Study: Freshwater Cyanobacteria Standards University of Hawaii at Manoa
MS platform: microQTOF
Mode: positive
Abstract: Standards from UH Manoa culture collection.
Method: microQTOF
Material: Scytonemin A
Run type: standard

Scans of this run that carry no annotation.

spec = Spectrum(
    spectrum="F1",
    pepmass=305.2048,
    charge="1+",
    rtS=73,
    moz=[156.109,169.082,169.137,181.091,205.086,206.094,208.115,210.131,220.113,247.140,250.159,258.136,262.167,276.176,278.203,288.168,289.175,305.205],
    h=[1740,2717,2174,1740,4021,2881,3044,2119,2010,2500,2664,3098,2391,3315,3423,2174,2935,10000]
)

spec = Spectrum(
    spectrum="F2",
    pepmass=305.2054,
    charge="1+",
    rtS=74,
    moz=[154.069,167.079,169.082,194.103,196.097,218.096,221.117,222.128,223.132,224.143,235.130,249.139,250.162,263.155,276.173,278.195,288.172,305.202],
    h=[2920,2756,6377,2217,1783,1783,2649,1783,3081,2324,2756,2595,6162,2217,2703,2054,2864,10000]
)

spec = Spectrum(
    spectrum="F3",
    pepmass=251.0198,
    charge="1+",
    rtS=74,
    moz=[174.014,181.082,201.027,202.029,203.025,215.041,216.047,217.045,218.045,235.995,236.997,237.992,238.995,251.018],
    h=[168,111,368,102,156,686,1281,319,277,9980,1334,4827,175,10000]
)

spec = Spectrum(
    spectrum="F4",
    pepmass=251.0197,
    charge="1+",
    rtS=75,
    moz=[174.014,201.025,203.024,208.979,215.041,216.048,217.047,218.045,235.995,236.998,237.993,238.992,251.019],
    h=[280,408,164,112,706,1256,209,222,10000,1101,4268,305,8423]
)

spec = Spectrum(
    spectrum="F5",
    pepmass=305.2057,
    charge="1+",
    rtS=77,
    moz=[168.086,169.085,182.101,194.097,195.103,196.119,208.109,209.125,211.222,223.018,234.129,249.153,258.133,272.155,276.176,278.201,289.166,305.202],
    h=[2532,2905,1287,3237,1577,1370,1992,1494,1411,1453,2988,1370,1660,1453,1785,1743,2366,10000]
)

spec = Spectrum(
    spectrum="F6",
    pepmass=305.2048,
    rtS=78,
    moz=[169.080,194.100,196.110,208.124,209.134,220.113,236.149,245.128,246.137,250.160,258.141,259.128,263.164,270.129,278.189,288.173,289.180,305.207],
    h=[2812,1757,2300,1150,1278,1022,1246,1086,1086,1949,1022,1310,1022,1118,1630,1373,3738,10000]
)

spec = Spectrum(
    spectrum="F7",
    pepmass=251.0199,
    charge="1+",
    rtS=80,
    moz=[174.017,201.028,203.023,215.041,216.049,217.042,218.046,235.995,236.998,237.992,238.995,251.019],
    h=[131,527,195,706,1210,202,342,10000,1309,4526,243,8096]
)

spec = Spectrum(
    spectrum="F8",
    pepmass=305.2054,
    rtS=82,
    moz=[169.087,171.091,185.115,194.106,208.112,218.105,220.118,222.134,223.137,235.125,244.116,250.165,250.812,259.103,262.170,278.198,288.179,305.207],
    h=[4924,2349,2803,5151,4243,2122,4319,2197,2954,3635,2576,8638,2651,2046,6211,2197,3257,10000]
)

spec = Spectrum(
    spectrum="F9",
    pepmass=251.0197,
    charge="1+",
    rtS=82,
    moz=[166.058,174.015,201.027,203.023,215.041,216.050,217.046,218.046,235.995,236.998,237.991,238.994,251.018],
    h=[111,217,503,119,536,1422,197,266,10000,1287,4392,118,8994]
)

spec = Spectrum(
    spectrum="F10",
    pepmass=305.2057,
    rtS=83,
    moz=[169.077,180.090,182.101,194.094,196.115,205.094,220.115,232.109,249.156,250.170,251.166,259.138,262.175,263.155,276.182,278.187,294.741,305.204],
    h=[3296,1780,1401,1932,2273,1364,1742,1326,1326,1477,2084,1553,1742,1326,2878,1704,1515,10000]
)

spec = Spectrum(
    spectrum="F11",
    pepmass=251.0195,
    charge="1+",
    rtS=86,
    moz=[174.013,181.084,201.025,203.025,215.040,216.049,217.045,218.046,235.995,236.997,237.992,238.992,251.019],
    h=[211,109,425,164,627,1126,232,233,10000,1121,4270,172,7065]
)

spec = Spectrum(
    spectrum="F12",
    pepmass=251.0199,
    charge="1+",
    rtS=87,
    moz=[174.016,201.024,215.041,216.049,217.048,218.045,235.995,236.997,237.992,238.993,251.019],
    h=[174,457,736,1421,155,208,10000,1124,4746,252,7773]
)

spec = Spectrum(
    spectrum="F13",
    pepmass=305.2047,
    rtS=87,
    moz=[169.087,170.097,180.085,194.094,204.095,207.101,208.117,217.090,221.125,222.125,223.133,235.143,249.149,250.163,262.159,263.907,278.189,305.206],
    h=[1631,1848,1486,2355,1703,1340,1957,1812,1594,1703,2319,1703,1414,4058,2428,1449,2971,10000]
)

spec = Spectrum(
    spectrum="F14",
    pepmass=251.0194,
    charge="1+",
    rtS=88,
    moz=[165.048,174.017,181.080,201.026,203.024,215.041,216.048,217.042,218.047,235.995,236.997,237.992,238.991,251.019],
    h=[113,208,108,489,160,621,1014,223,271,10000,1226,4578,402,8115]
)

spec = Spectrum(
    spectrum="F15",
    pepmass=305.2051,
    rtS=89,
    moz=[168.080,194.099,205.088,207.102,208.120,219.108,220.114,222.132,244.114,246.137,247.131,248.154,250.158,262.164,278.199,289.175,303.183,305.203],
    h=[2883,3005,2515,2822,3130,2883,4111,3005,2271,2761,5029,2761,3005,7241,2700,4907,3804,10000]
)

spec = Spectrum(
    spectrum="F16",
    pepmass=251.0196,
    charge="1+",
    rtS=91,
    moz=[174.015,201.025,215.041,216.049,217.046,218.044,235.995,236.997,237.992,238.996,251.019],
    h=[204,461,748,991,251,226,10000,1324,4729,258,8223]
)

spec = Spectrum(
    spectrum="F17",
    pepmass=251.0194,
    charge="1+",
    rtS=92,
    moz=[166.056,174.015,201.026,203.023,215.041,216.050,217.045,218.046,235.996,236.997,237.992,238.994,251.019],
    h=[114,178,400,125,646,1328,250,262,10000,1232,5244,223,8833]
)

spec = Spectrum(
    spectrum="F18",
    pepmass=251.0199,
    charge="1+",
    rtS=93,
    moz=[174.016,201.026,203.024,215.040,216.049,217.044,218.045,235.996,236.996,237.992,238.995,251.020],
    h=[165,448,112,566,1167,116,209,10000,1166,3694,233,7339]
)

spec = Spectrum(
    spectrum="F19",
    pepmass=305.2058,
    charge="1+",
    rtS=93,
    moz=[169.085,180.088,181.096,196.115,205.099,208.114,210.112,223.139,232.105,234.131,250.163,262.167,263.163,276.169,278.198,288.175,289.168,305.207],
    h=[2825,3059,3352,5352,1824,2000,2059,2764,2942,2883,5176,5059,1941,2471,3940,3765,2000,10000]
)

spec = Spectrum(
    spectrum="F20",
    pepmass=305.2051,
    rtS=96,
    moz=[168.088,169.079,194.098,206.101,207.102,219.106,220.123,222.134,233.119,244.114,247.139,248.144,250.162,261.153,262.167,278.186,289.175,305.205],
    h=[3545,2595,3545,5317,2216,2341,2974,2974,3101,2279,3037,2849,3418,2532,5762,2722,2849,10000]
)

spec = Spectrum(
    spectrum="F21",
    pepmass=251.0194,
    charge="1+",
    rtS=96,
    moz=[174.016,201.025,203.025,215.040,216.050,217.047,218.045,235.995,236.995,237.992,238.995,251.019],
    h=[191,818,112,598,1262,138,291,10000,1089,4856,307,8369]
)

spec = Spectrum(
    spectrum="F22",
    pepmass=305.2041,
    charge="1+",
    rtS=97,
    moz=[169.082,170.100,181.096,182.101,194.108,196.106,211.121,219.104,233.122,243.945,247.141,250.157,263.176,276.178,278.199,288.171,290.175,305.206],
    h=[1965,1104,2275,1517,1104,1138,1172,1207,2759,1104,1655,2690,1931,4312,1621,1586,2896,10000]
)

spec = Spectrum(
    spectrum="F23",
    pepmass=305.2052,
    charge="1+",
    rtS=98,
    moz=[154.077,169.084,180.085,204.076,206.101,208.117,222.127,236.137,246.136,247.124,250.159,262.167,275.153,276.180,278.054,278.200,289.171,305.207],
    h=[837,1309,1047,812,995,1230,812,864,1073,942,2776,1963,1544,1178,942,2042,2330,10000]
)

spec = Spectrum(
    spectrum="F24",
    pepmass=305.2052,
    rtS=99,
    moz=[169.082,195.099,204.086,208.121,210.133,220.117,232.109,244.114,246.128,250.160,262.165,272.144,274.146,276.177,278.197,288.184,289.175,305.204],
    h=[3674,3945,3674,2856,2449,4490,3264,2722,3877,3198,3333,3062,5171,3062,4966,4695,2856,10000]
)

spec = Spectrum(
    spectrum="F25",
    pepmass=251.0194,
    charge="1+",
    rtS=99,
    moz=[174.015,181.080,201.025,203.021,215.040,216.049,217.044,218.046,235.995,236.998,237.992,238.995,251.018],
    h=[128,125,459,167,663,1203,214,324,10000,1344,4919,310,9473]
)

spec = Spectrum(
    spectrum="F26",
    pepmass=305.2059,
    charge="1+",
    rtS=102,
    moz=[169.084,194.101,206.100,217.105,221.115,223.130,232.115,234.130,235.125,246.140,247.141,249.149,250.168,262.159,263.169,278.186,288.183,305.205],
    h=[3770,4846,2769,3691,3770,2539,3538,3384,2461,2615,2539,2847,4692,5308,3999,6309,3154,10000]
)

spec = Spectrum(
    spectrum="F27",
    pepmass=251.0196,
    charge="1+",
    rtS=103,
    moz=[174.016,200.019,201.027,202.029,203.022,215.041,216.048,217.046,218.048,235.995,236.998,237.993,238.995,251.019],
    h=[227,103,636,115,149,558,998,207,331,10000,884,3972,166,7773]
)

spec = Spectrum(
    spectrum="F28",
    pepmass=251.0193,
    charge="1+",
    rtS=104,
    moz=[174.016,201.025,203.024,215.042,216.049,217.043,218.047,235.995,236.998,237.992,238.995,251.019],
    h=[203,485,183,701,1455,213,421,10000,1371,4866,243,8701]
)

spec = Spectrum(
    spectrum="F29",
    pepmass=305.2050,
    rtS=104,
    moz=[168.061,180.085,194.101,205.094,206.095,207.108,209.116,220.108,225.070,225.989,233.120,234.139,238.155,250.161,261.143,262.157,278.193,305.205],
    h=[1875,2727,3865,1818,1932,2443,2727,2102,1932,1704,1989,1932,1875,4033,1875,3694,3408,10000]
)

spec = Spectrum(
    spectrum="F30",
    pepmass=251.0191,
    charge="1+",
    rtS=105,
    moz=[174.016,201.026,203.024,215.041,216.049,217.050,218.048,235.995,236.997,237.992,238.995,251.019],
    h=[252,426,154,708,1076,273,277,10000,1316,4854,229,7876]
)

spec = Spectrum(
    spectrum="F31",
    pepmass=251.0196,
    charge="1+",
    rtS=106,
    moz=[181.085,201.025,215.041,216.049,217.049,218.045,235.995,236.998,237.992,238.994,251.019],
    h=[102,454,704,1287,111,203,10000,1075,4468,379,8120]
)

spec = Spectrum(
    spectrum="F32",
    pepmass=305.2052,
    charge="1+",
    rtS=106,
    moz=[169.084,180.077,182.101,202.051,232.115,234.127,235.132,236.134,246.117,247.145,250.163,259.142,262.152,263.164,276.193,279.193,288.187,305.204],
    h=[3079,1377,1957,1232,1957,1558,1414,1884,1196,1414,4094,1196,1812,1414,1268,1340,1522,10000]
)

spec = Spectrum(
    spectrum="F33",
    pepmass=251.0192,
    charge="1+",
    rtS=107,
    moz=[201.026,215.043,216.048,217.046,218.044,235.995,236.996,237.992,238.994,251.019],
    h=[509,541,1304,180,283,10000,1290,4536,284,7808]
)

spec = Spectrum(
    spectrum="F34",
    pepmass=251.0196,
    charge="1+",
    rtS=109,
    moz=[174.015,201.025,215.041,216.048,217.043,218.043,235.995,236.997,237.992,238.996,251.019],
    h=[311,536,643,1218,207,247,10000,1132,4609,197,7998]
)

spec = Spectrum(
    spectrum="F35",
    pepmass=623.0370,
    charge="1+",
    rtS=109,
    moz=[267.948,269.942,274.940,289.949,290.930,331.958,351.960,393.971,413.981,415.977,455.990,457.986,475.996,477.992,540.009,541.017,558.018,623.038],
    h=[774,938,703,982,617,1482,952,2107,971,1288,1930,694,2259,2351,7477,1001,2086,10000]
)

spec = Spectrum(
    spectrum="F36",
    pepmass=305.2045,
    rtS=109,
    moz=[169.082,170.091,173.106,177.070,181.088,182.110,196.124,219.109,221.124,222.136,250.159,251.166,252.172,259.082,262.161,264.180,288.174,305.207],
    h=[1547,1598,1547,1753,1907,3196,1547,1649,2010,2991,5156,2681,1649,1804,2578,2732,2681,10000]
)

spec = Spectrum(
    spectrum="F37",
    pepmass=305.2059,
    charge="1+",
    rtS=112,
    moz=[156.109,168.077,169.081,170.098,181.096,191.077,196.076,219.099,220.115,222.125,236.143,237.141,250.167,256.957,276.177,279.204,289.179,305.203],
    h=[1434,1434,5698,1434,1688,1266,1984,1814,1561,1434,2279,1519,1603,1309,2152,1350,2532,10000]
)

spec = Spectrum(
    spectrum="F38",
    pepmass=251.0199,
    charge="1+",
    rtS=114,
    moz=[174.014,201.026,215.041,216.048,217.045,218.046,235.995,236.997,237.992,238.995,251.019],
    h=[112,469,720,1263,204,316,10000,1026,4270,382,8335]
)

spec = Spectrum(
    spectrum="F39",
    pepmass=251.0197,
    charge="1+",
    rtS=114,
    moz=[201.026,215.040,216.050,217.048,218.045,235.995,236.996,237.993,238.995,251.019],
    h=[677,558,1327,251,373,10000,1005,4143,268,8276]
)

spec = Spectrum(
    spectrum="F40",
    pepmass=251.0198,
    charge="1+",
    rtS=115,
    moz=[174.017,181.081,201.025,203.024,215.041,216.049,217.046,218.046,235.994,236.998,237.992,238.995,251.019],
    h=[139,144,460,148,681,1342,224,297,10000,1180,4473,272,9019]
)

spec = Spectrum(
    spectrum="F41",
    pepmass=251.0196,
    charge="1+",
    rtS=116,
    moz=[174.017,181.079,201.024,203.020,215.041,216.049,217.044,218.046,235.995,236.998,237.992,238.993,251.019],
    h=[154,182,516,118,692,1421,257,292,10000,1526,4727,320,8799]
)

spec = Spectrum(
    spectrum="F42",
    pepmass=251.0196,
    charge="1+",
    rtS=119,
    moz=[165.052,174.016,181.082,201.027,215.041,216.049,217.045,218.045,235.995,236.997,237.993,238.995,251.019],
    h=[112,111,106,434,472,1161,270,179,10000,1029,4307,291,7422]
)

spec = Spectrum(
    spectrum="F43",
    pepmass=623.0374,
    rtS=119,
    moz=[267.949,269.946,289.951,331.959,351.967,373.969,393.973,413.977,415.975,455.990,457.991,475.994,477.992,478.995,540.010,541.014,558.017,623.036],
    h=[770,658,694,1437,923,684,2087,1401,835,1369,626,3099,3128,591,8528,623,2574,10000]
)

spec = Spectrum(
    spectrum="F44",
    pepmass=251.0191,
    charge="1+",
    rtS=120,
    moz=[174.017,201.025,203.025,215.042,216.049,217.044,218.047,235.995,236.998,237.992,238.994,251.019],
    h=[141,559,144,710,1693,176,364,10000,957,4702,468,7900]
)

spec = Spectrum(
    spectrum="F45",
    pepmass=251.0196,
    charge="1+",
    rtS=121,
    moz=[174.016,201.026,203.023,215.042,216.048,217.043,218.044,235.995,236.998,237.993,238.991,251.019],
    h=[150,434,107,678,1454,130,200,10000,1243,4221,269,7930]
)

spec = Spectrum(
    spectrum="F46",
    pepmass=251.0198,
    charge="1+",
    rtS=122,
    moz=[166.056,174.016,201.027,215.042,216.049,217.047,218.046,235.995,236.998,237.993,238.995,251.020],
    h=[105,176,522,490,1113,240,279,10000,1108,4062,336,8545]
)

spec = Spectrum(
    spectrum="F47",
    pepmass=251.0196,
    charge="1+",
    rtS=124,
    moz=[166.055,174.015,181.077,201.024,215.042,216.049,217.044,218.045,235.995,236.998,237.992,238.994,251.019],
    h=[105,151,104,543,555,1440,234,189,10000,1296,4451,441,8242]
)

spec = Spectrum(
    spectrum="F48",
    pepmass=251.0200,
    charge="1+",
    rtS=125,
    moz=[174.016,201.026,203.022,215.042,216.050,217.049,218.047,235.996,236.999,237.991,238.995,251.019],
    h=[117,623,142,490,1274,395,274,10000,1324,4927,270,8491]
)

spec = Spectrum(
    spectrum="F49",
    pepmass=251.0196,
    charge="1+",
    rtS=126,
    moz=[174.015,201.027,215.042,216.049,217.047,218.045,235.995,236.997,237.992,238.996,251.019],
    h=[100,638,544,1338,214,241,10000,1084,4749,252,8237]
)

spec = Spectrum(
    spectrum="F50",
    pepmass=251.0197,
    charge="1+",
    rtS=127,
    moz=[174.016,181.081,201.027,203.025,215.041,216.048,217.049,218.047,235.995,236.999,237.993,238.994,251.020],
    h=[193,136,546,111,599,1193,108,249,10000,967,4602,216,8740]
)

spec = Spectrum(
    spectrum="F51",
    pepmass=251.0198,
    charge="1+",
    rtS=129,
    moz=[174.015,181.081,201.025,202.031,203.024,215.041,216.049,217.046,218.045,235.995,236.997,237.992,238.993,251.019],
    h=[194,109,557,119,119,695,1414,181,366,10000,1234,4634,294,8091]
)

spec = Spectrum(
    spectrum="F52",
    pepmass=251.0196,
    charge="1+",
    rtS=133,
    moz=[174.016,181.080,201.025,203.025,215.042,216.050,217.044,218.045,235.995,236.999,237.992,238.997,251.020],
    h=[123,146,491,140,609,1165,212,303,10000,920,4199,289,8311]
)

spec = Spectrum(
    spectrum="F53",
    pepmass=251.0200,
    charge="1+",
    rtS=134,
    moz=[166.057,174.017,181.082,201.025,203.023,215.041,216.047,217.042,218.047,235.995,236.998,237.993,238.995,251.019],
    h=[136,126,146,445,166,687,1200,223,305,10000,1071,5146,238,9268]
)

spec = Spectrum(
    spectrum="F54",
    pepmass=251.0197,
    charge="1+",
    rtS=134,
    moz=[166.053,174.016,181.083,201.026,215.042,216.049,217.044,218.048,235.995,236.999,237.992,238.996,251.019],
    h=[120,159,117,499,588,1580,222,341,10000,1138,4133,361,7529]
)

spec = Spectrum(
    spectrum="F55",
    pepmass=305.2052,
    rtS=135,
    moz=[169.081,180.085,181.086,195.108,207.095,208.124,234.135,245.039,250.158,261.143,262.165,263.166,273.151,278.198,288.176,289.180,290.174,305.205],
    h=[1841,3005,1963,2883,3865,1963,3374,1841,3557,1841,3130,2700,3621,3252,3252,2700,2332,10000]
)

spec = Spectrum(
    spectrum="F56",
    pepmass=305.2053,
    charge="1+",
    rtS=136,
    moz=[168.091,169.081,170.108,180.079,206.103,220.110,230.089,232.115,236.144,250.015,250.162,251.162,262.164,278.196,279.197,288.190,289.183,305.205],
    h=[1962,6899,2849,3481,2089,2216,1836,2341,1962,2089,5381,2152,2722,2722,1772,2341,1898,10000]
)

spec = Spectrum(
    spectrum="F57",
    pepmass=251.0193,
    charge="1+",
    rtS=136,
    moz=[174.016,200.018,201.024,203.027,215.041,216.050,217.046,218.045,235.995,236.997,237.993,238.994,251.019],
    h=[151,107,426,123,725,1300,243,320,10000,1064,3787,302,7065]
)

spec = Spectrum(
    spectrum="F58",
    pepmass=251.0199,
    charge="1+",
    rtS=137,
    moz=[174.015,201.027,215.042,216.051,217.045,218.047,235.996,236.996,237.993,238.995,251.020],
    h=[159,469,624,1129,208,170,10000,1035,3721,287,7432]
)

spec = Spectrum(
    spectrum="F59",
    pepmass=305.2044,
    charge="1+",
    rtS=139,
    moz=[169.081,184.111,192.080,193.092,209.881,217.165,220.125,222.134,246.136,247.141,248.078,250.159,262.156,273.155,278.199,289.170,290.177,305.203],
    h=[4624,1613,1774,1666,1827,1613,1559,2795,3171,1451,1613,3064,2043,1774,2258,4839,1505,10000]
)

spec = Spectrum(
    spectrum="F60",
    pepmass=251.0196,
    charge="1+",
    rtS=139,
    moz=[166.058,174.016,181.080,201.025,203.023,208.980,215.042,216.048,217.048,218.045,235.995,236.998,237.992,238.994,251.019],
    h=[121,138,114,547,219,114,580,1241,232,304,10000,1399,4749,316,9277]
)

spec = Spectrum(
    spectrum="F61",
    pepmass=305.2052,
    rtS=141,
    moz=[158.107,169.083,205.931,207.095,208.115,218.105,225.146,231.109,236.143,237.144,247.136,250.153,262.164,263.171,276.176,278.195,288.185,305.204],
    h=[1913,2458,1748,2186,1639,3059,1639,1858,3826,1858,1913,2896,3389,2186,2622,5029,1913,10000]
)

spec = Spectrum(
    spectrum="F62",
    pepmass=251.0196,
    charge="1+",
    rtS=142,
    moz=[174.013,201.027,202.030,203.024,215.041,216.050,217.044,218.046,235.995,236.999,237.992,238.996,251.020],
    h=[114,529,109,107,604,1089,185,219,10000,1155,4724,167,7847]
)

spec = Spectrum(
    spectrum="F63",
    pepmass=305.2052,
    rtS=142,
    moz=[169.078,182.110,194.076,197.116,221.122,232.134,234.125,235.124,244.098,247.136,250.156,258.133,262.171,278.200,279.193,288.177,289.184,305.206],
    h=[4529,3774,3208,3020,5942,2737,2830,3020,2925,3113,3962,3962,3491,3020,5942,3962,4150,10000]
)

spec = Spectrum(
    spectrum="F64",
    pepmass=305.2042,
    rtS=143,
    moz=[169.085,171.107,194.106,207.109,222.134,223.133,232.115,234.110,235.139,236.146,249.158,250.151,253.261,260.216,278.193,287.109,288.193,305.207],
    h=[1736,1405,1984,1901,1611,1447,1488,1488,1447,1281,1240,1528,1322,1694,2727,1322,1818,10000]
)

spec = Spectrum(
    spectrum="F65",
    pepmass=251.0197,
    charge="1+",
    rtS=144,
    moz=[166.056,174.018,181.082,201.026,215.041,216.049,217.049,218.045,235.995,236.997,237.992,238.995,251.019],
    h=[105,122,133,476,701,1381,357,340,10000,876,4341,209,7861]
)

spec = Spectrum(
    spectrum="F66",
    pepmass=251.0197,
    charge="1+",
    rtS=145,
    moz=[174.016,181.081,201.024,215.041,216.048,217.045,218.046,235.995,236.997,237.992,238.995,251.019],
    h=[135,112,520,787,1278,284,318,10000,1116,4250,298,8140]
)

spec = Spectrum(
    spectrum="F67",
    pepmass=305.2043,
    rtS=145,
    moz=[169.083,170.097,171.091,182.095,183.100,207.093,209.125,222.118,230.099,233.119,234.126,248.150,250.167,261.139,262.159,275.150,276.178,305.201],
    h=[4023,2839,2544,2839,2130,2307,2072,2664,2900,3608,2664,2130,4082,3254,2959,2959,2603,10000]
)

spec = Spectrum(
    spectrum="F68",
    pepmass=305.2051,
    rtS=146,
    moz=[154.077,194.103,207.097,209.102,210.131,220.104,225.156,235.129,245.121,247.135,248.152,249.149,250.159,263.170,278.195,289.171,303.189,305.203],
    h=[2172,2236,2566,2106,2434,1842,1974,3157,2236,1908,2566,2040,3420,2040,1908,2764,1908,10000]
)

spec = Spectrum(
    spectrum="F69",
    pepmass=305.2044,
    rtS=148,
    moz=[140.059,180.087,181.088,182.109,194.099,206.097,225.079,225.146,232.119,233.100,235.136,250.159,262.161,263.166,273.144,278.195,288.176,305.205],
    h=[1409,2136,1364,2136,1318,2273,1364,1500,1364,1727,1818,1727,2228,1455,2181,1637,1545,10000]
)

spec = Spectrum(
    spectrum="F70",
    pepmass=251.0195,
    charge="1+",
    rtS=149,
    moz=[166.056,174.014,201.025,203.023,215.042,216.048,217.048,218.047,235.995,236.997,237.993,238.995,251.019],
    h=[130,184,511,170,691,1229,302,208,10000,1281,4209,322,8711]
)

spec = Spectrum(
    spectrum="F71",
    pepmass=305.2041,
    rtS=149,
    moz=[153.074,156.085,167.079,169.082,182.101,198.129,206.121,218.097,220.115,233.120,234.129,236.143,237.143,246.130,250.163,262.162,288.179,305.207],
    h=[2177,1837,4626,3130,3130,2380,1973,1973,1904,2380,1904,2993,2380,3130,6260,2041,2380,10000]
)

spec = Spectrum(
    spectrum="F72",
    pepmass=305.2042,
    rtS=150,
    moz=[169.081,180.085,182.101,184.119,193.092,196.103,206.103,207.046,208.108,221.119,231.998,235.120,250.161,263.166,273.149,277.173,278.185,305.205],
    h=[3167,1538,1222,1177,1131,1222,2399,1583,1357,3845,1177,2444,2896,2036,1222,1991,3621,10000]
)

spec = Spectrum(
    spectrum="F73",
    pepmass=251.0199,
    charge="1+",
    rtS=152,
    moz=[166.058,174.016,201.027,203.023,215.042,216.049,217.045,218.045,235.996,236.998,237.992,238.996,251.020],
    h=[106,177,537,183,502,1272,145,217,10000,1079,3940,285,8247]
)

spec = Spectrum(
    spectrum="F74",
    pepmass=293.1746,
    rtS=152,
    moz=[158.917,163.042,167.087,203.949,204.942,205.061,211.065,232.105,235.996,244.114,251.024,253.028,261.163,264.854,275.174,277.173,291.162,293.176],
    h=[920,879,1130,711,920,1046,418,753,2637,1130,1298,335,1130,1171,2385,963,795,10000]
)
